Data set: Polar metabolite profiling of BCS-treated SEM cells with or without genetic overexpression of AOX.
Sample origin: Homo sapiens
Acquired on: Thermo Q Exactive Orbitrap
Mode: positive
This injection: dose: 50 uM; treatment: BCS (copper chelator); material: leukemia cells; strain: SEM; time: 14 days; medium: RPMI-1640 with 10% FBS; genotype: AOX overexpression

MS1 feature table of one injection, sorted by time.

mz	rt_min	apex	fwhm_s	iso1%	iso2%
289.078	9.44	4.5e4	7	-	-
221.003	9.46	1.5e5	7	-	-
120.044	9.46	1.4e5	15	-	-
361.170	9.46	8.1e4	10	-	-
190.049	9.46	6.3e4	22	-	-
209.153	9.46	4.9e4	15	-	-
267.097	9.49	3.0e5	10	22	-
508.109	9.49	2.4e5	10	-	-
101.059	9.49	2.0e5	15	-	-
241.154	9.49	6.5e4	16	-	-
100.075	9.51	1.2e5	28	-	-
188.128	9.51	5.1e4	15	-	-
227.113	9.54	4.0e5	10	-	-
229.198	9.54	8.4e4	285	-	-
175.071	9.54	7.9e4	9	-	-
203.175	9.54	6.8e4	15	-	-
183.101	9.54	6.7e4	25	-	-
174.997	9.54	6.1e4	7	-	-
295.210	9.54	5.9e4	16	-	-
158.081	9.54	5.5e4	16	-	-
179.127	9.54	5.3e4	12	-	-
253.179	9.54	5.1e4	12	-	-
667.130	9.54	4.9e4	9	-	-
139.111	9.54	4.8e4	12	-	-
154.086	9.54	4.1e4	7	-	-
193.133	9.54	4.0e4	9	-	-
90.091	9.56	3.0e5	36	-	-
148.011	9.56	2.2e5	12	-	-
145.097	9.56	1.2e5	9	-	-
177.159	9.56	1.1e5	30	-	-
377.048	9.56	1.1e5	13	-	-
300.200	9.56	8.3e4	15	-	-
684.194	9.56	7.1e4	15	-	-
139.050	9.56	6.8e4	24	-	-
118.065	9.56	6.4e4	16	-	-
150.076	9.56	6.4e4	7	-	-
234.097	9.56	6.1e4	7	-	-
685.194	9.56	5.5e4	9	-	-
123.099	9.56	5.4e4	18	-	-
143.056	9.56	5.0e4	15	-	-
